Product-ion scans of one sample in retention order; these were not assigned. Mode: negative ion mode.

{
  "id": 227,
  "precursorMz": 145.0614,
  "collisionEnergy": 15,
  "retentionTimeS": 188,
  "moz": [102.0346],
  "abundance": [100]
}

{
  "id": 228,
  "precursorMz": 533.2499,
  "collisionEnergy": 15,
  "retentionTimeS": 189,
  "moz": [105.0373,135.0453,160.0456,176.0113,177.0267,250.1136,289.2022,333.0538,333.0606,360.1143,361.0918,383.1208,397.1056,446.9853],
  "abundance": [90,62,48,49,76,45,72,85,65,45,64,100,63,73]
}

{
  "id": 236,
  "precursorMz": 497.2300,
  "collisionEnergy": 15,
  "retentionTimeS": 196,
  "moz": [85.0307,113.0240,245.0744,275.2025,313.8564,321.2038,322.2063,429.2086,497.2292],
  "abundance": [5,6,3,3,3,100,27,5,17]
}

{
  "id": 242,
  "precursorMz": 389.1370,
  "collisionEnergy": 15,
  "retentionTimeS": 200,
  "moz": [75.0061,85.0291,113.0235,145.1213,178.0601,193.0845,202.0644,215.0694,217.0871,303.1436,310.0996,321.1520,322.1569,323.1597],
  "abundance": [4,9,4,5,4,3,4,5,6,4,3,100,12,9]
}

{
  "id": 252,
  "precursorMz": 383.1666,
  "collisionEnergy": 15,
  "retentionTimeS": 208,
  "moz": [149.0580,161.0612,165.0915,194.0466,200.8791,205.0843,207.0668,207.0993,208.0970,225.8671,228.8840,228.9825,244.0580,303.0869],
  "abundance": [60,58,52,54,65,71,100,94,54,78,51,55,57,57]
}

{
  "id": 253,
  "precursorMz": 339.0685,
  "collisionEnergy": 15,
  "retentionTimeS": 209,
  "moz": [113.0259,122.0588,144.0239,146.0617,148.8997,151.9397,163.0393,164.0452,203.1041,244.0717,259.0953,260.0937,261.0761,261.1093],
  "abundance": [9,9,8,8,8,9,100,11,8,8,15,11,8,12]
}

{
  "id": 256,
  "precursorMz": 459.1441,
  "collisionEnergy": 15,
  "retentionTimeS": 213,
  "moz": [113.0241,168.1095,200.0734,239.1286,240.1299,265.8582,267.0475,283.1159,285.1075,317.1255,321.0765,325.0643,344.0612,349.0685],
  "abundance": [39,32,30,100,73,42,30,66,29,42,33,35,35,32]
}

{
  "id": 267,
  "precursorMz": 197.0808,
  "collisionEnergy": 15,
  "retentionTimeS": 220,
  "moz": [96.9619,122.0193,135.0809,136.9478,151.8980,153.0899,156.8897,197.0770],
  "abundance": [100,53,51,63,40,44,65,98]
}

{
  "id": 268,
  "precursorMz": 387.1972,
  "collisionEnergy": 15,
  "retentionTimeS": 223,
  "moz": [71.0132,85.0302,114.0275,130.9657,162.0712,171.0805,214.1432,233.0463,241.0818,249.0515,254.0573,323.0846,369.1513,387.1938],
  "abundance": [20,15,20,22,15,22,14,12,16,13,12,24,20,100]
}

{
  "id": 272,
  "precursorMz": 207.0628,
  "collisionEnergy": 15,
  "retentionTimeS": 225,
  "moz": [126.9947,135.0456,139.0773,159.0383,159.0452,161.0517,161.0572,161.0622,163.0787,180.0706,207.0601],
  "abundance": [46,50,100,48,39,21,63,74,33,76,48]
}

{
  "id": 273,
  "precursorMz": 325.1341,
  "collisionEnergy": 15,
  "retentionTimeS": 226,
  "moz": [122.0341,144.8698,153.0596,160.0184,170.0611,172.0795,182.0474,188.0458,189.0523,195.1511,214.0284,217.0498,257.1474,297.0961],
  "abundance": [30,22,51,28,30,21,24,22,23,21,24,100,69,23]
}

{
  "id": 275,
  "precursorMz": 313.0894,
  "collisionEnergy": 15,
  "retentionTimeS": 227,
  "moz": [57.9838,86.0881,97.0297,117.0238,122.0372,137.0600,138.0625,143.0684,173.0617,188.0695,215.0696,218.0565,233.0808,253.3104],
  "abundance": [5,11,7,5,33,100,9,9,5,5,4,5,12,6]
}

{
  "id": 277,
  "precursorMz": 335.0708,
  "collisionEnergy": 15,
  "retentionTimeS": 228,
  "moz": [137.9347,145.0602,153.0929,179.1360,188.8611,208.8639,225.8694,243.8811,254.1067,259.0561,259.0621,300.8021,317.0624,335.0688],
  "abundance": [31,35,24,25,52,30,45,24,34,33,51,25,30,100]
}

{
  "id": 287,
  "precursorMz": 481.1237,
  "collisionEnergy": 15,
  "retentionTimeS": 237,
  "moz": [145.0273,159.0821,169.0628,175.0761,185.1129,215.1021,256.1115,261.1003,261.1094,268.9975,299.1211,305.0970,306.0983,481.1290],
  "abundance": [9,13,15,12,8,10,10,9,43,8,10,100,26,27]
}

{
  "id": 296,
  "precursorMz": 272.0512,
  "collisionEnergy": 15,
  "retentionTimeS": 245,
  "moz": [122.0336,135.0437,137.0599,149.0246,160.0777,164.0479,178.0622,179.0683,193.0859,194.0879],
  "abundance": [4,17,21,10,4,4,37,3,100,11]
}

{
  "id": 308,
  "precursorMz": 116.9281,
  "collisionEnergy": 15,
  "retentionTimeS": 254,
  "moz": [99.9255,116.9267],
  "abundance": [100,27]
}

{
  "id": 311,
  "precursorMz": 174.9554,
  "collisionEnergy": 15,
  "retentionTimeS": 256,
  "moz": [61.8870,86.9770,102.9721,130.9646,137.9407],
  "abundance": [38,82,70,40,100]
}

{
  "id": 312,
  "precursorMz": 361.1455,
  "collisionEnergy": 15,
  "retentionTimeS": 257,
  "moz": [85.0292,113.0217,116.9269,127.0071,128.0370,139.1125,147.8930,149.0998,169.0651,183.1020,185.1172,186.1221,209.0782,235.0342],
  "abundance": [21,7,8,6,26,17,7,11,8,6,100,18,7,8]
}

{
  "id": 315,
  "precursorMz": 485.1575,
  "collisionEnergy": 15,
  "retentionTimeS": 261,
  "moz": [85.0295,113.0238,163.0393,167.0342,180.0415,181.0487,218.0936,233.1156,234.0878,235.0945,250.1192,265.1414,309.1316,485.1566],
  "abundance": [30,31,19,67,39,21,55,43,26,100,37,34,42,81]
}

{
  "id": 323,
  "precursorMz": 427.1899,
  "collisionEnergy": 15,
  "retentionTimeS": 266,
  "moz": [74.0232,99.0081,113.0241,141.1264,176.0470,195.1072,209.1509,230.0887,245.9872,255.1502,288.0652,293.1341,360.2319,427.1861],
  "abundance": [27,45,40,30,34,39,41,33,39,33,29,34,45,100]
}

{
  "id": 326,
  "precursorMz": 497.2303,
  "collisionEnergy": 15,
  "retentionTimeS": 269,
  "moz": [113.0247,179.8356,193.0356,258.0074,258.1944,275.2004,319.1880,320.1935,321.2027,322.2025,322.2105,387.0618,456.4064,497.2309],
  "abundance": [10,6,7,8,6,8,8,10,100,19,17,7,10,50]
}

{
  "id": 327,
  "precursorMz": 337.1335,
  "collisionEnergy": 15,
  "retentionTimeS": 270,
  "moz": [127.0509,140.1055,140.1101,145.0609,159.0797,172.0512,177.0566,185.0622,207.1493,215.0701,216.0708,251.1363,269.1475,270.1486],
  "abundance": [14,9,17,35,7,8,6,10,23,67,8,11,100,13]
}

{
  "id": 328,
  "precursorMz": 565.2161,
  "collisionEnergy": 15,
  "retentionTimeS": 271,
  "moz": [126.0293,131.0803,147.0553,174.0562,194.0597,196.0368,265.1047,319.1872,320.1885,321.1951,345.1576,371.0939,377.4506,478.1446],
  "abundance": [45,23,24,36,36,88,37,72,100,60,28,45,27,59]
}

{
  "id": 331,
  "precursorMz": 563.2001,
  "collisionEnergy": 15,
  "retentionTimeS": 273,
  "moz": [85.0292,113.0239,193.0338,269.1483,270.1492,319.1877,320.1905,387.1734,495.2131,496.2126,563.1978],
  "abundance": [3,5,3,11,4,100,21,6,15,4,14]
}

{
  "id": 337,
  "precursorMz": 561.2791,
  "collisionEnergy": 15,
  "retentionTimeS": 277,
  "moz": [127.0509,145.0606,207.1485,225.1588,251.1380,269.1475,270.1500,319.1878,561.2766],
  "abundance": [16,19,15,4,11,100,12,3,23]
}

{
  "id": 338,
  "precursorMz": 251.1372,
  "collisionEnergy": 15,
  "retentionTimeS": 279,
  "moz": [94.0315,109.0417,123.0813,127.0484,127.0527,128.0531,163.0370,179.0695,186.9254,193.0091,207.0629,208.0689,211.0582],
  "abundance": [30,38,32,56,100,44,85,28,46,55,28,32,42]
}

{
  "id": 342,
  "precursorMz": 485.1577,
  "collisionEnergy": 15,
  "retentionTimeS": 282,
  "moz": [113.0230,150.0302,167.0339,180.0403,189.0895,235.0971,236.0977,249.1095,250.1187,265.1365,265.1416,309.1339,485.1528,485.1649],
  "abundance": [25,21,19,49,17,82,25,26,100,20,16,16,72,45]
}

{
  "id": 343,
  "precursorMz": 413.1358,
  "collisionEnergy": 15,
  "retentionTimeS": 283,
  "moz": [157.0126,193.0306,216.0755,301.1766,334.1602,334.1658,345.1520,347.1662,348.0718,348.1704,349.1603,355.0770,365.6559,369.1716],
  "abundance": [10,14,11,21,13,16,14,100,12,47,11,10,11,12]
}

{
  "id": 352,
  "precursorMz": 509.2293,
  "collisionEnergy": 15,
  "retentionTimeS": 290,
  "moz": [99.0073,113.0231,145.9301,212.0024,319.1890,333.1977,333.2034,334.2049,335.2060,372.0979,373.1063,377.1410,421.1224,509.2345],
  "abundance": [7,9,6,6,7,53,100,41,5,5,20,6,10,8]
}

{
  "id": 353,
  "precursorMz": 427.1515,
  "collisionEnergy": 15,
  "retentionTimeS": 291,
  "moz": [133.0145,191.1455,225.1096,253.1741,276.8479,296.0805,311.1510,319.1875,325.7970,341.0029,357.1120,363.1805,413.3420,427.1527],
  "abundance": [42,37,41,44,33,64,65,47,54,53,36,37,38,100]
}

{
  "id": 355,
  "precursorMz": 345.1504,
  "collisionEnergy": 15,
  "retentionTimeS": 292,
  "moz": [58.0263,81.0306,117.9282,134.9583,140.0121,149.0985,207.0408,242.1713,249.8735,253.2854,272.9414,278.7362,293.1731,345.1507],
  "abundance": [9,8,10,7,8,10,11,8,6,7,12,7,6,100]
}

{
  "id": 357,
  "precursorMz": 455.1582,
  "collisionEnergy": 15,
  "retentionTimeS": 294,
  "moz": [113.0235,187.7859,225.9366,228.8777,277.0016,295.0958,319.1850,319.1955,320.1934,387.1733,387.2016,388.1772,412.0980,455.1589],
  "abundance": [8,7,8,9,7,7,100,16,13,67,16,33,7,8]
}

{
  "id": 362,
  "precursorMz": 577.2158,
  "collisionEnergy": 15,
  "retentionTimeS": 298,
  "moz": [112.9844,160.9913,261.8804,306.1248,312.0852,333.2004,334.2028,357.9236,359.7719,404.2193,414.2741,487.1065,557.2339,577.2175],
  "abundance": [49,82,45,46,54,100,54,49,48,55,78,43,49,88]
}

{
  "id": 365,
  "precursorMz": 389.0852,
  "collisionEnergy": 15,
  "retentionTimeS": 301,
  "moz": [137.0250,165.0189,167.0331,180.0416,181.0443,218.0936,220.0702,233.0800,235.0969,248.1063,250.1195,292.0892,307.1162,389.0854],
  "abundance": [10,8,22,31,8,12,11,10,40,18,14,9,11,100]
}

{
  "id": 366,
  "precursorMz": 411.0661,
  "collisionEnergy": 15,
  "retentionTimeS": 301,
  "moz": [123.0109,232.0723,234.0852,246.1382,247.0965,251.1631,262.1158,271.0555,299.0498,301.0652,316.0870,329.0960,330.0994,411.0656],
  "abundance": [13,17,58,15,52,14,20,23,13,24,24,92,12,100]
}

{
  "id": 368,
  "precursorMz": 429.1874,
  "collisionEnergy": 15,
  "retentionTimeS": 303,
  "moz": [59.0137,96.9590,98.9552,110.0367,164.1176,181.1221,207.1370,227.1282,235.1328,238.7755,253.1425,324.8788,340.0522,429.1890],
  "abundance": [9,12,7,13,9,10,8,13,11,13,13,9,15,100]
}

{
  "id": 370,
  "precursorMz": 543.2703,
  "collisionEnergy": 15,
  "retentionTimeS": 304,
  "moz": [83.9637,113.0243,174.0717,337.2312,371.8481,409.3029,477.2035,481.2686,489.0390,495.0547,505.5591,526.2615,538.6992,543.2698],
  "abundance": [2,3,2,2,2,2,2,2,2,3,2,2,2,100]
}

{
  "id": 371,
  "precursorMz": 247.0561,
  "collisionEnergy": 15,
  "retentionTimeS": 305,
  "moz": [113.0350,134.0389,136.9211,136.9321,150.0305,157.0657,162.0949,163.0384,172.9893,175.0375,196.0632,204.1009,228.8261,239.9971],
  "abundance": [40,38,72,21,47,24,25,44,23,100,21,29,24,21]
}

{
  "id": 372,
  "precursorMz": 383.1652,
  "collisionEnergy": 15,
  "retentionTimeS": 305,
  "moz": [113.0256,125.1066,165.1274,189.1290,207.8584,211.1315,216.0035,225.8687,263.0368,276.8000,306.7362,309.1622,341.1122,383.1643],
  "abundance": [23,21,43,23,51,46,25,30,21,46,30,28,26,100]
}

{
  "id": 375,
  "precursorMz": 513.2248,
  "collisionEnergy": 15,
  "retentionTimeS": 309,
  "moz": [113.0234,150.0673,157.0837,157.0886,164.0833,179.1058,258.2188,319.1857,336.1849,336.1906,337.1965,338.1998,451.2261,513.2257],
  "abundance": [7,12,8,11,8,24,6,6,10,24,45,11,6,100]
}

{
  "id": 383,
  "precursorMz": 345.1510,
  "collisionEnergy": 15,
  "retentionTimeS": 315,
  "moz": [117.0183,146.0580,146.0648,151.0358,174.0531,193.0656,209.0464,212.0625,242.1243,265.1039,299.1380,328.8297,339.6765,345.1504],
  "abundance": [17,32,40,16,15,18,22,16,17,19,17,17,25,100]
}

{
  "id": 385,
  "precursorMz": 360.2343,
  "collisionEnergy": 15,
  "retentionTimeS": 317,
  "moz": [114.0647,141.1302,173.1879,195.0342,206.8714,216.9043,237.1260,247.9047,262.1000,282.0754,319.1890,345.1048,353.0902,360.2363],
  "abundance": [11,9,9,7,12,8,7,7,7,9,8,10,9,100]
}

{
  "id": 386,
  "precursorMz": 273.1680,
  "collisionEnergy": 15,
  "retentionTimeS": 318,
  "moz": [83.0499,107.0489,119.0105,138.9041,139.1106,162.0687,163.0403,170.0594,178.0651,211.1329,226.8763,255.1257,258.0764,273.1679],
  "abundance": [37,70,57,38,100,78,38,30,59,54,62,33,30,98]
}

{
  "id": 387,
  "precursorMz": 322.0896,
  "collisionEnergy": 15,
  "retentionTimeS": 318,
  "moz": [95.0147,118.9396,131.0367,135.0482,143.0494,146.0642,154.8944,167.9178,175.0488,198.0285,257.0941,257.1698,261.8393,292.9807],
  "abundance": [69,85,56,56,63,50,52,54,48,62,100,77,44,50]
}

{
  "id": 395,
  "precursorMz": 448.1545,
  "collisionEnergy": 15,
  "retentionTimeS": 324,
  "moz": [146.0352,159.0438,187.0399,271.1861,272.1266,273.1313,448.1534],
  "abundance": [3,11,7,4,100,18,4]
}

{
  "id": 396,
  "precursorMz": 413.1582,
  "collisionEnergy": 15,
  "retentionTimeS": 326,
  "moz": [96.9609,173.0759,189.8697,211.1413,212.9321,258.7350,258.8940,283.0494,292.0299,340.1346,345.1584,353.1287,413.1582],
  "abundance": [1,1,1,1,1,1,1,1,1,1,1,1,100]
}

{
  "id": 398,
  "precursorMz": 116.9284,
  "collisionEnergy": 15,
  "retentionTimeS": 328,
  "moz": [99.9256,100.9284,102.7822],
  "abundance": [100,54,38]
}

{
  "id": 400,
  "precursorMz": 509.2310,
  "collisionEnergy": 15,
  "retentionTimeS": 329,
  "moz": [85.0296,175.0235,333.2029,334.2045,509.2292],
  "abundance": [4,3,100,22,9]
}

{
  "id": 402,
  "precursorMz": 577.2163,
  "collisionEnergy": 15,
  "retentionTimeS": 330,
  "moz": [113.0246,175.0245,256.8287,333.2036,334.2001,334.2068,401.1900,402.1951,509.2319,510.2344,577.2157],
  "abundance": [7,6,6,100,7,28,14,4,10,4,33]
}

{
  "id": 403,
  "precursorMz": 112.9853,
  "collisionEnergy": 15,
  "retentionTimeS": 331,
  "moz": [99.9255],
  "abundance": [100]
}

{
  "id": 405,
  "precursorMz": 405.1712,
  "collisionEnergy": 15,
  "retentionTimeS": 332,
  "moz": [133.0641,175.0245,227.8817,231.1560,271.1105,274.8488,279.0509,336.8522,338.0513,361.1767,361.1829,380.4617,399.9444,405.1718],
  "abundance": [27,33,26,42,27,25,27,25,26,29,71,42,35,100]
}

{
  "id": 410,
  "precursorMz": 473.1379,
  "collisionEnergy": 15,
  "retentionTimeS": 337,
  "moz": [85.0296,107.0497,113.0242,121.0644,165.0533,175.0238,189.0546,253.1209,297.0695,297.1101,298.1129,404.1518,470.8961,473.1388],
  "abundance": [9,9,7,6,4,9,11,32,4,100,8,4,3,57]
}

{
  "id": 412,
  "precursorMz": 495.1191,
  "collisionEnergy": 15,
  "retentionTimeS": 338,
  "moz": [135.0055,190.0596,235.0744,251.1078,257.0825,275.1021,297.1074,319.0917,320.0889,320.0965,347.7747,427.1750,430.2027,495.1176],
  "abundance": [4,6,5,7,5,8,7,100,6,11,5,5,7,22]
}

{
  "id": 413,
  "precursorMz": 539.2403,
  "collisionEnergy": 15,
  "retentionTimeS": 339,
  "moz": [99.9268,184.9526,319.0914,320.0941,335.2182,400.1476,493.0736,494.0406,495.1108,495.1210,496.1172,521.2245,523.2458,539.2416],
  "abundance": [13,16,100,16,13,14,22,14,32,34,15,29,24,36]
}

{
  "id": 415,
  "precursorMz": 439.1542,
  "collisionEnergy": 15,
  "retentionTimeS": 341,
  "moz": [85.0293,113.0240,149.0599,150.0672,175.0244,204.1139,218.1293,219.1375,220.1403,262.1189,263.1259,264.1292,421.1440,439.1540],
  "abundance": [6,12,25,5,4,5,30,80,15,17,25,5,4,100]
}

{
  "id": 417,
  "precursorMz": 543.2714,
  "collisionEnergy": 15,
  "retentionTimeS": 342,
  "moz": [113.0237,337.2372,338.2465,461.1371,462.1452,525.2634,543.2717],
  "abundance": [1,1,1,3,1,1,100]
}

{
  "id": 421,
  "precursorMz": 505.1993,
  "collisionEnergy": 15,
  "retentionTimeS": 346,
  "moz": [112.9862,113.0236,160.9746,200.0426,215.1071,227.0354,249.7497,261.1113,285.0536,329.0943,334.1224,395.1475,404.0533,505.1992],
  "abundance": [14,17,17,13,15,13,11,12,11,15,11,23,11,100]
}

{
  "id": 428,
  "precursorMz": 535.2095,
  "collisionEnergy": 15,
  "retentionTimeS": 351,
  "moz": [113.0235,113.0287,157.0120,172.9648,217.0482,263.0830,297.1802,325.0670,361.1258,375.1220,401.7364,409.4274,423.1280,535.2050],
  "abundance": [59,91,56,76,67,74,63,96,72,72,67,72,72,100]
}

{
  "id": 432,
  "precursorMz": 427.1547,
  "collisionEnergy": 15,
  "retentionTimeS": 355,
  "moz": [71.0126,85.0294,87.0089,95.0122,99.0077,103.0057,113.0258,137.0974,175.0250,213.0229,251.1281,272.0508,318.0735,427.1516],
  "abundance": [69,82,59,63,92,70,100,63,65,57,90,79,80,67]
}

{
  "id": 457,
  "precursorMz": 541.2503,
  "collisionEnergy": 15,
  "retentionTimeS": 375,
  "moz": [85.0297,113.0234,275.1989,335.2176,336.2221,510.2341,522.2340,541.2546],
  "abundance": [1,1,2,2,1,1,1,100]
}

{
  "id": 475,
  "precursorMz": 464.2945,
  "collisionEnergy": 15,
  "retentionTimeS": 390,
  "moz": [74.0241,95.0140,121.0274,272.1225,287.2183,358.2693,366.9001,384.2805,400.2815,402.3025,403.0337,420.3091,446.2851,464.2940],
  "abundance": [1,1,1,1,1,1,1,1,1,1,1,2,1,100]
}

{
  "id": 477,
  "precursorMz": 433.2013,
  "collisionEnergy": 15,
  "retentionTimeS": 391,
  "moz": [85.0298,89.0248,96.9598,113.0249,169.0614,256.0301,259.1878,261.0689,272.0942,285.0044,347.1817,365.1962,366.0970,433.2008],
  "abundance": [18,20,17,32,17,19,17,20,16,17,23,16,29,100]
}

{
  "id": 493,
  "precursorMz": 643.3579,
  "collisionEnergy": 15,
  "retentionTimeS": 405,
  "moz": [113.0230,115.0025,240.9022,287.1030,393.2890,427.2010,468.1749,470.2597,510.2849,558.3276,584.3029,596.3556,606.7430,643.3593],
  "abundance": [7,4,5,5,4,5,4,12,4,7,5,7,5,100]
}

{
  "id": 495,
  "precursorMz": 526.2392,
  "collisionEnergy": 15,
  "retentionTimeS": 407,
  "moz": [96.9595,446.2850,447.2883,448.2870,526.2399],
  "abundance": [3,78,25,3,100]
}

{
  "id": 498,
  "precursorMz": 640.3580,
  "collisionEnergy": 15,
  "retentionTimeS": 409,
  "moz": [391.2801,392.2838,594.3542,595.3577,596.3604],
  "abundance": [24,6,100,34,7]
}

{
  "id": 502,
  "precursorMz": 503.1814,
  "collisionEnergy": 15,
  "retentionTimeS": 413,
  "moz": [113.0252,149.0582,181.1208,202.0514,212.8200,327.1537,329.2267,407.2747,408.2768,503.1815],
  "abundance": [13,3,3,5,3,5,3,100,30,5]
}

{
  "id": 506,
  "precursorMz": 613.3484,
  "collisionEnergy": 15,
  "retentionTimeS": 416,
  "moz": [85.0293,113.0247,407.2787,567.3080,613.3482],
  "abundance": [1,1,1,1,100]
}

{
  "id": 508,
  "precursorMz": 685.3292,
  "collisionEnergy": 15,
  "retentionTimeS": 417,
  "moz": [116.9275,189.9707,275.0195,275.0287,307.1492,328.8541,389.0812,409.1074,414.2102,538.7069,542.0574,613.3413,623.8064,667.3551],
  "abundance": [28,100,34,70,24,23,38,26,26,23,35,28,39,26]
}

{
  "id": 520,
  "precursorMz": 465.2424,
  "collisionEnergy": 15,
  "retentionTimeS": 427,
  "moz": [85.0296,113.0239,287.1988,289.1032,347.2180,447.2326,465.2425],
  "abundance": [1,2,1,1,1,2,100]
}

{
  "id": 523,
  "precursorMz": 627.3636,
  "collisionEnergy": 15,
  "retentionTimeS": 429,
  "moz": [113.0238,179.1090,206.9377,352.0752,385.1928,454.2181,465.1115,493.2158,493.2798,524.1777,561.2184,562.2393,581.1495,627.3630],
  "abundance": [3,1,1,1,1,1,1,1,2,1,2,1,1,100]
}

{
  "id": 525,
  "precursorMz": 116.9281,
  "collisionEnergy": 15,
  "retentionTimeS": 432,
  "moz": [56.9570,63.0499,77.1043,85.0399,89.9122,99.9245,100.9266,116.9282],
  "abundance": [7,12,10,6,13,100,10,58]
}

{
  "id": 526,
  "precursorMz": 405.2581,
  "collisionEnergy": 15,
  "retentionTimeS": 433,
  "moz": [111.0810,116.9285,169.0322,171.0398,264.1856,271.2032,295.1164,319.0833,325.2476,339.1850,343.2567,362.2021,381.2094,405.2581],
  "abundance": [8,12,7,8,7,10,14,10,14,8,13,7,8,100]
}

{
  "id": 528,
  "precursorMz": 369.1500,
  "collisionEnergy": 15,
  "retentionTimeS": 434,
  "moz": [96.9597,98.9539,113.0233,141.1287,223.2117,238.0296,259.0962,289.2105,325.1429,344.3437],
  "abundance": [100,4,6,3,5,3,4,3,4,3]
}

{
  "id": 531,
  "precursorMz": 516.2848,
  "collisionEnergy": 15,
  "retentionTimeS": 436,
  "moz": [341.2663,369.1637,402.2951,448.2990,449.3014,450.3046,471.2318,472.2353,516.2859],
  "abundance": [3,4,5,100,33,4,18,4,21]
}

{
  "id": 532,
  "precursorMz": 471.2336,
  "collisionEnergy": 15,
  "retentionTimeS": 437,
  "moz": [96.9595,373.2701,471.2339],
  "abundance": [9,1,100]
}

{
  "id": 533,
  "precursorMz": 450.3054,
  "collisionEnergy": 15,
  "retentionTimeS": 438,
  "moz": [85.0323,132.0536,195.1379,268.8668,345.0564,357.2350,369.1651,391.2062,405.2630,407.2670,407.2769,408.2820,415.1869,450.3046],
  "abundance": [54,40,59,25,26,24,100,24,40,71,46,34,39,31]
}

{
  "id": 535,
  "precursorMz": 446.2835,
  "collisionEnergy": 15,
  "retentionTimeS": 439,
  "moz": [74.0246,371.2534,384.2844,402.2949,403.2983,446.2837],
  "abundance": [2,1,1,4,1,100]
}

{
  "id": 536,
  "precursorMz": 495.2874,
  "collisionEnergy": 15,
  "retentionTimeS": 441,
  "moz": [85.0279,157.0784,223.8849,233.9649,319.2235,331.7656,359.2109,423.9170,427.7487,428.2498,430.8170,448.2876,466.8232,495.2901],
  "abundance": [12,12,11,9,18,10,10,10,13,23,14,68,11,100]
}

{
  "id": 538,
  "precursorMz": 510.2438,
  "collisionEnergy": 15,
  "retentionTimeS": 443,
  "moz": [85.0298,96.9595,258.9511,430.2873,431.2968,437.1878,444.2661,465.2408,466.2438,467.2466,467.2624,510.2432],
  "abundance": [4,10,3,19,5,3,11,97,28,5,3,100]
}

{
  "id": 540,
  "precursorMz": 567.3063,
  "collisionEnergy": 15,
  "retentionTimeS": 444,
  "moz": [85.0287,113.0235,193.0322,391.2789,392.2837,393.2846,427.9571,433.2834,453.5275,496.1728,505.3088,549.2859,550.3004,567.3054],
  "abundance": [2,1,1,16,4,1,1,2,1,1,1,1,1,100]
}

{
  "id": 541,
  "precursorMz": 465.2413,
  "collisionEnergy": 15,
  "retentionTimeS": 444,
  "moz": [96.9590,104.9298,193.0333,217.8609,279.3046,287.0536,287.1997,291.1882,343.7716,381.9265,418.8181,440.3618,452.7770,465.2398],
  "abundance": [5,15,6,9,6,6,5,9,6,6,6,5,5,100]
}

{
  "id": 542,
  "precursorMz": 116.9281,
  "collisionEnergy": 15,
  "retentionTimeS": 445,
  "moz": [90.0066,99.9255,100.0763,100.1191,100.9274,101.9221,101.9259,103.8687,104.0356,116.9284],
  "abundance": [4,100,4,3,6,7,6,3,3,35]
}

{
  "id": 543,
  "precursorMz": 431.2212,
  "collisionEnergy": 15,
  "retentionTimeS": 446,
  "moz": [106.9804,114.9512,179.1444,182.9835,196.8688,232.8238,235.9027,269.1346,275.1572,289.7539,315.2057,357.1400,367.1675,371.2108],
  "abundance": [63,41,43,59,46,54,72,100,89,52,69,52,44,76]
}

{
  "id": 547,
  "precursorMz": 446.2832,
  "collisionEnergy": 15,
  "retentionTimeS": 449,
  "moz": [150.9479,219.7984,241.1957,242.8737,264.8563,265.8232,269.2089,271.2224,376.0269,384.2407,392.3418,399.2655,400.2852,446.2799],
  "abundance": [20,20,23,17,15,30,47,44,20,27,28,17,27,100]
}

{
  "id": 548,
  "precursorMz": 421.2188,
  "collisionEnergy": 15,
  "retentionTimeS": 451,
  "moz": [80.9638,149.0961,171.1369,172.8858,217.0876,263.2348,277.1514,305.2108,348.0387,358.4137,360.7169,376.7419,400.1731,421.2197],
  "abundance": [7,3,3,3,3,4,3,3,3,4,4,4,6,100]
}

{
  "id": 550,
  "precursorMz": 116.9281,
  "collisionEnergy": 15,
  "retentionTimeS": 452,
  "moz": [75.9803,93.0576,98.0367,99.9264,100.9258,107.0901,110.9582,116.9285],
  "abundance": [9,7,29,100,40,11,7,66]
}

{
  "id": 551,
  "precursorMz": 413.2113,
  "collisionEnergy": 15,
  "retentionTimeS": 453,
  "moz": [75.0086,87.0067,113.0255,115.0043,140.0789,146.8674,165.0295,244.0115,281.2458,300.8172,306.0782,345.1571,347.0906,413.2100],
  "abundance": [14,8,15,8,11,9,11,11,11,7,16,10,8,100]
}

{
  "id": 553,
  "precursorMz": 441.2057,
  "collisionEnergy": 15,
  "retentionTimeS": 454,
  "moz": [78.9581,86.0328,129.8962,157.1421,195.9137,197.1559,204.1443,210.1183,234.8342,266.1833,282.0090,344.0701,394.1237,425.2596],
  "abundance": [59,29,26,43,38,100,28,29,35,27,37,27,40,54]
}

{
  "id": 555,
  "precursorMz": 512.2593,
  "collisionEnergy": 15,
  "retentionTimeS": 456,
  "moz": [388.3157,432.3045,433.3076,434.3099,512.2595],
  "abundance": [5,97,28,4,100]
}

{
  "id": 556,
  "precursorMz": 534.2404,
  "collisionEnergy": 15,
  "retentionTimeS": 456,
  "moz": [96.9599,98.9562,118.9407,370.3037,395.8986,437.2271,438.2292,439.2381,452.2007,472.2461,476.1440,490.2509,534.2405],
  "abundance": [6,1,1,1,1,2,1,1,1,1,1,1,100]
}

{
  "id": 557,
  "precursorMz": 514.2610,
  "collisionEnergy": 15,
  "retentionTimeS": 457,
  "moz": [74.0244,96.9609,388.3148,389.3158,390.3247,432.3063,433.3088,434.3104,435.3102,514.2603],
  "abundance": [4,3,4,5,3,27,100,33,4,68]
}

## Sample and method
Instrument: Waters SYNAPT G2-S
